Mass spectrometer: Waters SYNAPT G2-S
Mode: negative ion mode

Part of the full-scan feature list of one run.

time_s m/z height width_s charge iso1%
83 114.092 5.9e2 5 - -
83 547.099 4.0e2 4 - -
84 252.055 5.0e3 4 - -
84 547.038 2.7e3 3 - -
84 230.012 2.3e3 4 - -
84 564.068 2.1e3 5 - -
84 281.088 1.6e3 5 - -
84 379.035 1.4e3 4 - -
84 155.035 1.1e3 4 - -
84 341.049 1.1e3 8 - -
84 269.126 8.2e2 4 - -
84 331.066 7.1e2 7 - -
84 439.018 5.9e2 8 - -
84 103.003 4.2e2 11 - -
84 277.054 4.2e2 9 - -
84 236.058 3.4e2 4 - -
85 326.052 4.8e3 3 1 14
85 144.066 4.5e3 3 - -
85 535.170 2.7e3 3 - -
85 663.133 1.8e3 4 - -
85 373.100 1.6e3 3 - -
85 432.126 1.6e3 4 1 19
85 299.071 1.5e3 3 - -
85 193.035 1.5e3 9 - -
85 202.018 1.5e3 4 - -
85 351.038 1.2e3 3 - -
85 213.088 1.2e3 7 - -
85 323.097 1.1e3 4 - -
85 145.050 9.0e2 5 - -
85 100.076 6.5e2 9 - -
85 292.140 3.4e2 7 - -
86 200.093 3.7e3 3 - -
86 278.070 1.9e3 5 - -
86 301.103 1.7e3 5 - -
86 338.051 1.3e3 8 - -
86 157.014 8.6e2 5 - -
86 342.083 7.9e2 6 - -
86 249.062 7.3e2 6 - -
86 335.052 5.6e2 9 - -
86 317.051 4.9e2 7 - -
86 283.093 4.5e2 7 - -
86 267.068 4.5e2 5 - -
86 716.228 4.3e2 6 - -
86 377.087 3.6e2 7 - -
87 170.045 2.8e3 6 - -
87 108.045 2.2e3 5 - -
87 250.039 2.0e3 6 - -
87 334.115 1.9e3 6 - -
87 481.109 1.6e3 3 - -
87 210.038 1.6e3 7 - -
87 205.072 1.5e3 7 - -
87 251.071 1.3e3 6 - -
87 141.055 1.3e3 6 - -
87 652.081 1.0e3 5 - -
87 469.546 9.2e2 7 - -
87 238.076 8.9e2 6 - -
87 367.030 6.2e2 5 - -
87 417.103 5.5e2 8 - -
87 431.111 3.0e2 8 - -
87 166.051 3.0e2 6 - -
88 452.084 5.0e3 7 1 23
88 290.088 3.8e3 5 - -
88 116.035 3.3e3 4 - -
88 241.083 2.5e3 4 - -
88 232.028 2.4e3 4 - -
88 172.098 1.6e3 7 - -
88 409.127 1.6e3 5 - -
88 327.131 1.5e3 8 - -
88 375.131 1.4e3 5 - -
88 398.146 1.4e3 6 - -
88 297.083 6.8e2 8 - -
88 408.095 6.7e2 6 - -
88 197.093 6.7e2 5 - -
88 188.056 6.6e2 9 - -
88 179.056 5.1e2 5 - -
90 383.119 2.0e3 4 - -
90 245.061 1.9e3 6 - -
90 387.094 1.8e3 5 - -
90 344.099 1.8e3 4 - -
90 313.056 1.8e3 8 - -
90 353.109 1.1e3 7 - -
90 303.072 6.5e2 7 - -
90 350.056 4.4e2 7 - -
90 197.056 3.9e2 6 - -
90 600.074 3.6e2 5 - -
91 440.084 2.6e3 7 - -
91 241.047 2.4e3 5 1 18
91 261.055 2.0e3 5 - -
91 397.009 1.6e3 4 - -
91 276.109 1.5e3 5 - -
91 183.077 1.4e3 5 - -
91 485.093 8.1e2 6 - -
91 302.087 8.0e2 5 - -
91 357.957 5.6e2 3 - -
91 345.081 4.9e2 11 - -
91 462.065 4.7e2 10 - -
91 279.016 4.3e2 6 - -
91 311.039 3.8e2 8 - -
91 274.988 3.8e2 13 - -
91 298.985 3.6e2 7 - -
92 265.093 4.8e3 8 1 15
92 135.045 3.2e3 5 1 8
92 145.098 2.5e3 3 - -
92 179.035 2.4e3 6 1 15
92 330.077 2.0e3 4 1 34
92 248.024 1.5e3 4 - -
92 224.963 1.4e3 7 - -
92 590.077 1.3e3 3 - -
92 200.986 1.2e3 9 - -
92 183.024 1.1e3 5 - -
92 208.989 1.1e3 7 - -
92 128.071 7.3e2 12 - -
92 226.036 6.8e2 5 - -
92 107.050 6.3e2 9 - -
92 540.973 6.2e2 4 - -
92 382.117 4.8e2 6 - -
92 133.029 3.7e2 5 - -
92 190.017 3.5e2 5 - -
92 330.128 3.3e2 8 - -
93 203.997 5.0e3 4 - -
93 297.119 4.5e3 3 - -
93 120.012 3.9e3 3 - -
93 271.991 2.0e3 10 - -
93 266.034 2.0e3 10 - -
93 171.066 1.8e3 5 - -
93 251.113 1.6e3 3 - -
93 227.056 1.5e3 9 - -
93 389.110 1.5e3 4 - -
93 287.090 1.4e3 4 - -
93 275.978 1.2e3 5 - -
93 216.995 9.6e2 4 - -
93 634.072 9.0e2 3 - -
93 276.019 8.6e2 9 - -
93 230.997 6.4e2 6 - -
93 300.120 5.6e2 10 - -
93 151.040 5.2e2 10 - -
93 274.129 4.8e2 11 - -
93 279.072 4.5e2 9 - -
94 238.021 4.3e3 7 1 11
94 454.194 2.0e3 6 - -
94 272.992 2.0e3 17 - -
94 192.981 1.9e3 4 - -
94 269.078 1.4e3 5 - -
94 388.088 1.1e3 6 - -
94 290.033 5.3e2 6 - -
95 220.976 4.7e3 5 - -
95 574.096 2.8e3 4 - -
95 172.061 1.9e3 11 - -
95 354.084 1.7e3 4 - -
95 273.062 1.6e3 4 - -
95 243.051 1.5e3 8 - -
95 293.032 1.3e3 5 - -
95 473.121 7.3e2 6 - -
95 477.095 6.9e2 5 - -
95 453.153 4.2e2 4 - -
95 191.092 4.0e2 11 - -
96 158.082 3.0e3 3 - -
96 184.061 2.3e3 4 - -
96 359.062 2.0e3 5 - -
96 381.050 7.5e2 8 - -
96 141.019 7.4e2 4 - -
96 458.029 5.5e2 5 - -
96 309.076 3.8e2 6 - -
97 244.083 3.9e3 5 - -
97 160.061 3.1e3 3 - -
97 211.073 2.9e3 3 - -
97 232.083 2.2e3 9 - -
97 171.030 1.9e3 3 - -
97 418.130 1.4e3 9 - -
97 260.078 9.5e2 7 - -
97 359.099 9.4e2 3 - -
97 539.078 7.0e2 7 - -
97 127.040 5.9e2 10 - -
97 399.056 3.8e2 9 - -
97 490.067 3.4e2 4 - -
98 302.082 2.5e3 5 - -
98 320.093 2.2e3 4 - -
98 204.087 2.0e3 4 - -
98 642.130 1.7e3 4 - -
98 273.109 1.6e3 4 - -
98 360.094 1.4e3 6 - -
98 179.056 9.6e2 8 - -
98 245.063 9.5e2 9 - -
98 393.097 8.3e2 3 - -
98 203.056 6.7e2 5 - -
98 306.120 5.4e2 11 - -
98 465.088 3.4e2 6 - -
99 309.119 4.7e3 10 1 11
99 139.040 4.6e3 5 - -
99 220.000 4.3e3 5 - -
99 250.076 3.8e3 5 - -
99 143.035 3.5e3 5 - -
99 435.079 2.9e3 5 - -
99 121.029 2.2e3 11 - -
99 243.045 2.2e3 9 - -
99 484.111 2.1e3 8 - -
99 319.062 1.9e3 4 - -
99 340.068 1.8e3 7 - -
99 339.070 1.7e3 5 - -
99 335.098 1.7e3 6 - -
